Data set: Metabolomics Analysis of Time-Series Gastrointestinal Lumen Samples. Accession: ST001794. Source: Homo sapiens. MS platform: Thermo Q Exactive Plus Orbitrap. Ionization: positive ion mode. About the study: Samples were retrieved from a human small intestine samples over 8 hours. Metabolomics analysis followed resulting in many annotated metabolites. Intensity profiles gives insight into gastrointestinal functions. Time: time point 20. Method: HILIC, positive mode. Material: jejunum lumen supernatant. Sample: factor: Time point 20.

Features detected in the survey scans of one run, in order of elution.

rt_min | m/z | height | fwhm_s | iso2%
1.23 | 74.0965 | 2.1e6 | 3 | -
1.23 | 109.1014 | 2.1e6 | 3 | -
1.23 | 155.1069 | 1.2e6 | 3 | -
1.23 | 186.1492 | 1.0e6 | 5 | -
1.23 | 240.1446 | 7.0e5 | 2 | -
1.23 | 214.1480 | 5.8e5 | 3 | -
1.23 | 223.1183 | 5.0e5 | 2 | -
1.23 | 194.1154 | 3.8e5 | 2 | -
1.23 | 179.1282 | 2.7e5 | 2 | -
1.23 | 173.1176 | 2.4e5 | 2 | -
1.23 | 318.1919 | 1.8e5 | 3 | -
1.24 | 60.0447 | 8.2e5 | 9 | -
1.24 | 287.1396 | 2.8e5 | 2 | -
1.24 | 314.2331 | 1.9e5 | 2 | -
1.24 | 443.3483 | 1.8e5 | 2 | -
1.24 | 354.3011 | 1.8e5 | 2 | -
1.24 | 269.1755 | 1.8e5 | 2 | -
1.24 | 437.3745 | 1.8e5 | 2 | -
1.25 | 94.0653 | 1.4e6 | 1 | -
1.25 | 80.0496 | 8.0e5 | 4 | -
1.25 | 244.0280 | 2.2e5 | 2 | -
1.26 | 74.0966 | 2.3e6 | 3 | -
1.26 | 214.1508 | 3.5e5 | 3 | -
1.26 | 214.1091 | 2.1e5 | 15 | -
1.27 | 158.1179 | 2.2e6 | 2 | -
1.27 | 95.0857 | 9.8e5 | 3 | -
1.27 | 203.1760 | 6.1e5 | 2 | -
1.27 | 103.0060 | 4.6e5 | 2 | -
1.27 | 237.1704 | 3.3e5 | 3 | -
1.27 | 141.0913 | 3.2e5 | 4 | -
1.27 | 418.3169 | 3.0e5 | 2 | -
1.27 | 368.1171 | 2.9e5 | 2 | -
1.27 | 108.0810 | 2.4e5 | 5 | -
1.27 | 299.2336 | 2.0e5 | 2 | -
1.28 | 238.2019 | 8.7e5 | 2 | -
1.28 | 210.1706 | 7.4e5 | 2 | -
1.28 | 415.3174 | 6.9e5 | 2 | -
1.28 | 214.1444 | 3.9e5 | 3 | -
1.28 | 117.0912 | 3.4e5 | 3 | -
1.28 | 232.1547 | 2.3e5 | 2 | -
1.28 | 460.3754 | 2.2e5 | 2 | -
1.28 | 123.0807 | 2.0e5 | 4 | -
1.28 | 215.1257 | 2.0e5 | 2 | -
1.29 | 77.0388 | 1.2e6 | 2 | -
1.29 | 218.1182 | 2.5e5 | 3 | -
1.29 | 288.1813 | 2.1e5 | 2 | -
1.30 | 216.1961 | 2.2e6 | 2 | -
1.30 | 88.1123 | 8.8e5 | 20 | -
1.30 | 261.2544 | 4.7e5 | 2 | -
1.30 | 316.2854 | 3.1e5 | 2 | -
1.30 | 382.2962 | 1.9e5 | 1 | -
1.30 | 361.3432 | 1.9e5 | 2 | -
1.30 | 165.1125 | 4.3e5 | 2 | -
1.30 | 182.1393 | 1.6e5 | 2 | -
1.31 | 390.2859 | 5.0e5 | 2 | -
1.31 | 345.2278 | 4.0e5 | 2 | -
1.31 | 367.2099 | 2.3e5 | 2 | -
1.31 | 362.2544 | 2.1e5 | 2 | -
1.32 | 160.1336 | 2.2e5 | 1 | -
1.32 | 144.1022 | 4.4e5 | 4 | -
1.32 | 209.1388 | 4.3e5 | 2 | -
1.32 | 81.0701 | 3.0e5 | 2 | -
1.32 | 226.1655 | 2.3e5 | 2 | -
1.32 | 219.0356 | 1.7e5 | 2 | -
1.33 | 186.1491 | 2.5e5 | 3 | -
1.33 | 123.1170 | 2.2e5 | 2 | -
1.33 | 125.0712 | 2.1e5 | 11 | -
1.34 | 272.2226 | 2.2e6 | 2 | -
1.34 | 102.1281 | 1.2e6 | 2 | -
1.34 | 254.2121 | 8.2e5 | 2 | -
1.34 | 317.2805 | 6.0e5 | 2 | -
1.34 | 347.1609 | 4.0e5 | 2 | -
1.34 | 202.1808 | 2.0e5 | 2 | -
1.34 | 118.0266 | 1.8e5 | 1 | -
1.35 | 74.0966 | 2.0e6 | 2 | -
1.35 | 268.1758 | 1.8e5 | 2 | -
1.36 | 74.0966 | 2.2e6 | 2 | -
1.36 | 211.1445 | 1.8e5 | 2 | -
1.37 | 258.2072 | 8.7e5 | 2 | -
1.37 | 362.2543 | 8.0e5 | 2 | -
1.37 | 334.2231 | 5.9e5 | 2 | -
1.37 | 317.1965 | 5.7e5 | 2 | -
1.37 | 240.1964 | 4.2e5 | 2 | -
1.37 | 303.2648 | 3.7e5 | 2 | -
1.37 | 339.1785 | 2.5e5 | 2 | -
1.37 | 299.1859 | 1.8e5 | 2 | -
1.37 | 232.1549 | 1.8e5 | 2 | -
1.38 | 248.0229 | 1.9e6 | 2 | -
1.38 | 265.0496 | 7.2e5 | 2 | -
1.38 | 293.0809 | 4.7e5 | 2 | -
1.38 | 338.1386 | 4.5e5 | 2 | -
1.38 | 168.0659 | 3.8e5 | 2 | -
1.38 | 270.0048 | 3.5e5 | 2 | -
1.38 | 342.1919 | 3.1e5 | 2 | -
1.38 | 370.2231 | 1.7e5 | 2 | -
1.38 | 186.1130 | 4.8e5 | 2 | -
1.38 | 223.1547 | 3.0e5 | 3 | -
1.38 | 110.0603 | 2.7e5 | 3 | -
1.38 | 231.1711 | 2.4e5 | 2 | -
1.39 | 359.2549 | 3.9e5 | 3 | -
1.39 | 170.1543 | 2.7e5 | 3 | -
1.40 | 134.0603 | 4.1e5 | 2 | -
1.40 | 188.1648 | 3.9e5 | 2 | -
1.40 | 92.0371 | 3.0e5 | 6 | -
1.40 | 207.0592 | 3.0e5 | 3 | -
1.40 | 374.1277 | 1.9e5 | 2 | -
1.41 | 60.0447 | 8.6e5 | 11 | -
1.41 | 209.1543 | 2.3e5 | 3 | -
1.41 | 326.2334 | 1.6e5 | 2 | -
1.41 | 162.0553 | 2.1e6 | 2 | -
1.41 | 242.0124 | 9.5e5 | 2 | -
1.41 | 134.0637 | 7.2e5 | 3 | -
1.41 | 180.1751 | 7.1e5 | 2 | -
1.41 | 61.0465 | 5.2e5 | 2 | -
1.41 | 208.1703 | 4.5e5 | 3 | -
1.41 | 163.1484 | 3.5e5 | 2 | -
1.41 | 61.0475 | 3.4e5 | 2 | -
1.41 | 245.1754 | 3.4e5 | 3 | -
1.41 | 487.3751 | 3.0e5 | 2 | -
1.41 | 181.1591 | 2.6e5 | 2 | -
1.41 | 287.0707 | 2.2e5 | 2 | -
1.41 | 198.1772 | 2.1e5 | 4 | -
1.41 | 263.9942 | 1.9e5 | 2 | -
1.41 | 72.3106 | 1.9e5 | 2 | -
1.41 | 227.1645 | 1.8e5 | 2 | -
1.42 | 74.0966 | 2.3e6 | 4 | -
1.43 | 198.0589 | 8.1e5 | 2 | -
1.43 | 322.1675 | 4.5e5 | 2 | -
1.43 | 370.0964 | 3.6e5 | 2 | -
1.43 | 278.0155 | 1.9e5 | 2 | -
1.43 | 368.1318 | 1.7e5 | 2 | -
1.43 | 295.0424 | 1.6e5 | 2 | -
1.44 | 214.1480 | 5.4e5 | 5 | -
1.44 | 142.0041 | 1.6e5 | 5 | -
1.44 | 334.2233 | 2.0e5 | 1 | -
1.44 | 306.1918 | 1.8e5 | 2 | -
1.45 | 101.0793 | 6.1e5 | 17 | -
1.45 | 214.1126 | 1.7e5 | 17 | -
1.46 | 438.3585 | 2.8e5 | 3 | -
1.46 | 252.1577 | 8.0e5 | 2 | -
1.46 | 214.0338 | 6.0e5 | 4 | -
1.46 | 184.1701 | 2.6e5 | 2 | -
1.47 | 243.1708 | 4.1e5 | 2 | -
1.47 | 174.1492 | 1.9e5 | 2 | -
1.48 | 257.2228 | 3.1e5 | 2 | -
1.49 | 299.0679 | 3.9e5 | 3 | -
1.49 | 275.9918 | 1.6e5 | 1 | -
1.49 | 322.1438 | 1.6e6 | 2 | 4
1.49 | 254.0099 | 1.0e6 | 3 | -
1.50 | 110.0602 | 1.4e6 | 2 | -
1.50 | 762.1752 | 8.9e5 | 2 | -
1.50 | 266.0811 | 7.4e5 | 2 | -
1.50 | 273.0547 | 5.3e5 | 2 | -
1.50 | 289.1189 | 4.9e5 | 5 | -
1.50 | 383.0915 | 4.6e5 | 2 | -
1.50 | 281.1750 | 4.3e5 | 2 | -
1.50 | 217.1073 | 3.4e5 | 2 | -
1.50 | 169.0975 | 3.0e5 | 2 | -
1.50 | 280.1760 | 2.9e5 | 1 | -
1.50 | 319.1295 | 2.0e5 | 1 | -
1.50 | 235.1179 | 1.9e5 | 1 | -
1.50 | 197.1288 | 1.6e5 | 2 | -
1.51 | 453.3695 | 1.7e6 | 2 | -
1.51 | 347.1610 | 7.2e5 | 2 | -
1.51 | 170.1542 | 5.0e5 | 2 | -
1.51 | 593.3342 | 4.0e5 | 2 | -
1.51 | 325.2494 | 3.4e5 | 2 | -
1.51 | 186.1130 | 2.5e5 | 2 | -
1.51 | 180.1386 | 2.2e5 | 3 | -
1.51 | 135.1171 | 1.8e5 | 2 | -
1.52 | 202.1442 | 2.1e6 | 1 | -
1.52 | 247.2022 | 1.7e6 | 1 | -
1.52 | 398.2910 | 4.1e5 | 2 | -
1.52 | 595.3500 | 3.9e5 | 2 | -
1.52 | 195.1136 | 2.4e5 | 2 | -
1.52 | 156.1387 | 2.1e5 | 3 | -
1.52 | 331.1297 | 1.6e5 | 2 | -
1.52 | 258.1707 | 4.9e5 | 2 | -
1.52 | 240.1602 | 2.3e5 | 2 | -
1.52 | 165.1130 | 1.8e5 | 2 | -
1.52 | 194.1179 | 1.7e5 | 4 | -
1.53 | 160.1336 | 1.4e6 | 2 | -
1.53 | 333.1452 | 7.6e5 | 2 | -
1.53 | 229.1552 | 6.3e5 | 2 | -
1.53 | 301.1191 | 4.9e5 | 2 | -
1.53 | 230.1756 | 2.4e5 | 2 | -
1.53 | 411.3222 | 1.9e5 | 2 | -
1.54 | 153.0913 | 2.0e6 | 2 | -
1.54 | 152.1073 | 1.9e6 | 2 | -
1.54 | 144.1022 | 1.6e6 | 2 | -
1.54 | 107.0857 | 1.6e6 | 2 | -
1.54 | 125.0964 | 1.6e6 | 2 | -
1.54 | 144.9825 | 1.3e6 | 14 | -
1.54 | 135.0807 | 7.2e5 | 2 | -
1.54 | 79.0544 | 5.1e5 | 2 | -
1.54 | 126.0916 | 4.1e5 | 2 | -
1.54 | 96.0446 | 3.2e5 | 2 | -
1.54 | 109.1014 | 2.7e5 | 2 | -
1.54 | 171.1018 | 2.4e5 | 1 | -
1.54 | 177.1025 | 2.3e5 | 2 | -
1.54 | 91.0544 | 2.2e5 | 2 | -
1.54 | 81.0700 | 1.6e5 | 2 | -
1.55 | 88.1122 | 9.9e5 | 8 | -
1.55 | 299.1396 | 4.7e5 | 2 | -
1.55 | 550.6292 | 2.0e5 | 2 | -
1.55 | 330.1576 | 1.6e5 | 3 | -
1.55 | 397.3069 | 1.3e6 | 2 | -
1.55 | 437.2994 | 2.0e5 | 2 | -
1.55 | 195.0881 | 1.7e5 | 2 | -
1.56 | 245.0885 | 1.4e6 | 2 | -
1.56 | 123.1000 | 9.0e5 | 17 | -
1.56 | 214.1507 | 3.3e5 | 2 | -
1.56 | 460.3751 | 2.4e5 | 2 | -
1.56 | 214.0674 | 1.6e5 | 6 | -
1.57 | 102.1279 | 1.5e6 | 15 | -
1.57 | 214.0317 | 6.0e5 | 4 | -
1.57 | 72.0809 | 1.8e5 | 3 | -
1.57 | 86.0602 | 4.4e5 | 2 | -
1.57 | 97.0398 | 4.4e5 | 2 | -
1.58 | 60.0447 | 1.6e6 | 3 | -
1.59 | 72.0809 | 2.4e5 | 14 | -
1.59 | 217.1546 | 2.1e5 | 2 | -
1.59 | 223.9885 | 1.8e5 | 11 | -
1.60 | 74.0965 | 2.2e6 | 3 | -
1.60 | 77.0388 | 1.7e6 | 28 | -
1.60 | 142.0040 | 1.8e5 | 4 | -
1.60 | 214.0640 | 1.6e5 | 8 | -
1.61 | 61.0399 | 5.8e5 | 35 | -
1.61 | 74.0966 | 2.1e6 | 1 | -
1.62 | 214.1497 | 4.8e5 | 1 | -
1.62 | 116.1436 | 2.5e5 | 42 | -
1.64 | 181.0724 | 9.7e5 | 2 | -
1.64 | 214.1091 | 2.6e5 | 24 | -
1.65 | 74.0966 | 2.2e6 | 2 | -
1.65 | 214.0348 | 6.1e5 | 6 | -
1.65 | 177.1124 | 4.3e5 | 2 | -
1.65 | 314.2850 | 1.8e5 | 2 | -
1.65 | 240.1810 | 2.3e6 | 2 | -
1.65 | 133.0862 | 6.4e5 | 2 | -
1.67 | 74.0965 | 2.2e6 | 3 | -
1.67 | 329.0784 | 1.6e5 | 3 | -
1.68 | 79.0213 | 1.3e6 | 2 | -
1.68 | 214.1466 | 6.3e5 | 10 | -
1.68 | 95.0493 | 4.0e5 | 16 | -
1.68 | 352.1542 | 2.5e5 | 4 | -
1.68 | 284.0203 | 1.7e5 | 4 | -
1.69 | 262.0385 | 1.1e6 | 4 | -
1.69 | 279.0651 | 5.0e5 | 4 | -
1.69 | 182.0817 | 2.8e5 | 4 | -
1.69 | 307.0963 | 2.6e5 | 4 | -
1.70 | 256.1760 | 2.3e6 | 2 | -
1.70 | 152.0709 | 1.9e6 | 2 | -
1.70 | 284.2073 | 2.6e5 | 2 | -
1.70 | 110.0603 | 2.0e5 | 4 | -
1.71 | 89.0598 | 1.4e6 | 1 | -
1.71 | 214.0311 | 6.3e5 | 2 | -
1.71 | 89.0711 | 3.5e5 | 2 | -
1.71 | 142.0040 | 2.3e5 | 6 | -
1.72 | 322.1438 | 2.3e6 | 5 | 5
1.72 | 277.0860 | 1.8e6 | 4 | -
1.72 | 254.0099 | 1.6e6 | 5 | 4
1.72 | 173.0789 | 9.8e5 | 3 | -
1.72 | 133.0862 | 6.9e5 | 3 | -
1.72 | 240.1615 | 2.6e5 | 2 | -
1.73 | 144.9825 | 1.3e6 | 8 | -
1.73 | 299.0678 | 8.9e5 | 5 | -
1.73 | 275.9918 | 3.4e5 | 6 | -
1.73 | 92.0371 | 3.0e5 | 8 | -
1.73 | 301.1191 | 2.0e5 | 4 | -
1.73 | 300.2024 | 1.1e6 | 2 | -
1.73 | 360.3632 | 5.1e5 | 3 | -
1.73 | 283.1757 | 3.1e5 | 3 | -
1.74 | 233.1865 | 1.5e6 | 3 | -
1.74 | 188.1285 | 1.5e6 | 4 | -
1.74 | 214.1497 | 4.8e5 | 3 | -
1.74 | 142.1230 | 4.0e5 | 3 | -
1.74 | 368.4259 | 3.4e5 | 2 | -
1.74 | 522.0746 | 2.6e5 | 3 | -
1.74 | 124.1124 | 1.8e5 | 3 | -
1.74 | 130.0866 | 1.7e5 | 3 | -
1.74 | 333.1453 | 1.6e5 | 7 | -
1.75 | 210.1105 | 3.5e5 | 3 | -
1.75 | 231.0733 | 3.1e5 | 2 | -
1.76 | 60.0447 | 8.5e5 | 10 | -
1.76 | 214.1125 | 1.7e5 | 33 | -
1.77 | 118.0865 | 9.2e5 | 3 | -
1.77 | 212.1498 | 4.7e5 | 4 | -
1.77 | 214.0337 | 5.3e5 | 3 | -
1.77 | 196.1267 | 3.5e5 | 5 | -
1.78 | 344.2288 | 7.6e5 | 3 | -
1.78 | 201.1603 | 1.6e5 | 2 | -
1.79 | 213.0989 | 7.4e5 | 11 | -
1.79 | 214.0306 | 5.2e5 | 9 | -
1.79 | 138.0917 | 2.9e5 | 63 | -
1.79 | 258.1568 | 1.8e5 | 9 | -
1.79 | 88.1123 | 9.1e5 | 4 | -
1.80 | 61.0400 | 4.9e5 | 3 | -
1.80 | 214.0366 | 2.7e5 | 5 | -
1.80 | 133.0863 | 1.8e5 | 5 | -
1.81 | 396.1122 | 2.8e5 | 6 | -
1.81 | 139.0756 | 2.8e5 | 7 | -
1.81 | 214.0676 | 1.6e5 | 11 | -
1.81 | 156.1023 | 1.1e6 | 6 | -
1.81 | 219.1708 | 9.0e5 | 6 | -
1.81 | 174.1130 | 7.7e5 | 6 | -
1.81 | 388.2552 | 5.8e5 | 2 | -
1.81 | 128.1073 | 4.2e5 | 7 | -
1.81 | 196.0951 | 2.9e5 | 7 | -
1.81 | 279.0651 | 2.3e5 | 5 | -
1.81 | 352.1545 | 1.8e5 | 6 | -
1.82 | 102.1280 | 1.4e6 | 11 | -
1.82 | 239.1494 | 7.7e5 | 4 | -
1.82 | 256.1760 | 3.9e5 | 5 | -
1.82 | 262.0386 | 3.4e5 | 5 | -
1.82 | 198.1772 | 2.2e5 | 5 | -
1.84 | 60.0447 | 8.6e5 | 3 | -
1.84 | 61.0400 | 5.1e5 | 3 | -
1.84 | 74.0966 | 2.1e6 | 5 | -
1.84 | 284.3320 | 5.9e5 | 2 | -
1.85 | 101.0793 | 5.8e5 | 5 | -
1.85 | 432.2811 | 3.8e5 | 3 | -
1.85 | 121.0399 | 7.1e5 | 2 | -
1.87 | 142.0041 | 1.8e5 | 12 | -
1.88 | 139.0505 | 1.3e6 | 4 | -
1.88 | 214.1461 | 5.8e5 | 8 | -
1.88 | 121.0399 | 8.8e5 | 3 | -
1.88 | 300.2025 | 2.3e5 | 4 | -
1.88 | 72.0809 | 1.9e5 | 9 | -
1.89 | 104.0708 | 2.7e5 | 6 | -
1.89 | 476.3078 | 2.0e5 | 3 | -
1.91 | 214.1504 | 4.0e5 | 3 | -
1.91 | 122.0990 | 1.7e5 | 1 | -
1.92 | 230.1501 | 1.6e5 | 2 | -
1.93 | 102.1281 | 1.3e6 | 2 | -
1.93 | 198.1770 | 2.2e5 | 2 | -
1.94 | 228.2691 | 5.0e5 | 2 | -
1.94 | 520.3337 | 1.5e5 | 3 | -
1.96 | 88.1122 | 8.5e5 | 3 | -
1.96 | 77.0388 | 1.6e6 | 10 | -
1.97 | 125.1077 | 2.1e5 | 3 | -
1.97 | 121.9664 | 2.0e5 | 5 | -
1.97 | 144.9825 | 2.2e6 | 6 | 46
1.97 | 126.0916 | 3.5e5 | 3 | -
1.98 | 60.0447 | 8.2e5 | 2 | -
1.98 | 74.0966 | 2.2e6 | 4 | -
1.98 | 88.1123 | 9.4e5 | 4 | -
1.98 | 187.1447 | 3.2e5 | 2 | -
1.98 | 103.9557 | 2.8e5 | 3 | -
2.00 | 101.0793 | 6.2e5 | 6 | -
2.00 | 160.0972 | 4.2e5 | 4 | -
2.00 | 100.0782 | 1.6e5 | 3 | -
2.01 | 186.2222 | 3.6e5 | 2 | -
2.02 | 242.2847 | 4.7e5 | 3 | -
2.03 | 258.2798 | 4.4e5 | 2 | -
2.03 | 198.1816 | 2.1e5 | 3 | -
2.03 | 136.1124 | 1.6e5 | 12 | -
2.04 | 74.0966 | 2.2e6 | 5 | -
2.04 | 583.2563 | 1.2e6 | 10 | 8
2.04 | 60.0447 | 8.6e5 | 4 | -
2.04 | 664.2912 | 1.7e5 | 7 | -
2.05 | 95.0494 | 4.0e5 | 17 | -
2.05 | 100.1123 | 3.0e5 | 7 | -
2.05 | 135.1019 | 7.4e5 | 20 | -
2.05 | 101.0793 | 6.2e5 | 7 | -
2.06 | 214.0304 | 4.8e5 | 3 | -
2.06 | 272.2339 | 1.0e6 | 5 | -
2.06 | 61.0400 | 6.6e5 | 12 | -
2.07 | 77.0387 | 1.6e6 | 5 | -
2.07 | 88.1123 | 8.8e5 | 5 | -
2.07 | 214.1503 | 4.1e5 | 2 | -
2.12 | 230.2484 | 1.1e6 | 3 | -
2.12 | 60.0447 | 8.2e5 | 1 | -
2.12 | 111.0919 | 2.7e5 | 21 | -
2.13 | 142.0866 | 2.6e5 | 4 | -
2.14 | 74.0966 | 2.2e6 | 4 | -
2.14 | 124.0872 | 4.2e5 | 53 | -
2.14 | 88.1123 | 8.9e5 | 5 | -
2.14 | 103.9558 | 2.0e5 | 40 | -
2.14 | 142.0041 | 1.9e5 | 4 | -
2.15 | 102.1280 | 1.4e6 | 9 | -
2.16 | 101.0794 | 5.8e5 | 2 | -
2.17 | 144.9825 | 1.5e6 | 10 | -
2.17 | 341.2443 | 2.6e5 | 4 | -
2.18 | 60.0447 | 8.3e5 | 3 | -
2.18 | 124.0872 | 4.1e5 | 36 | -
2.18 | 74.0966 | 2.1e6 | 4 | -
2.18 | 214.0710 | 2.6e5 | 40 | -
2.20 | 77.0387 | 1.7e6 | 2 | -
2.20 | 273.2542 | 1.9e5 | 81 | -
2.21 | 60.0447 | 8.2e5 | 2 | -
2.22 | 214.1443 | 4.2e5 | 4 | -
2.22 | 78.0421 | 1.6e5 | 3 | -
2.22 | 74.0966 | 2.1e6 | 5 | -
2.22 | 102.1280 | 1.4e6 | 8 | -
2.26 | 111.0919 | 2.3e5 | 7 | -
2.26 | 107.9670 | 2.1e5 | 8 | -
2.27 | 214.1474 | 6.0e5 | 4 | -
2.27 | 74.0966 | 2.1e6 | 2 | -
2.28 | 144.9825 | 1.4e6 | 3 | -
2.28 | 383.4004 | 4.2e5 | 5 | -
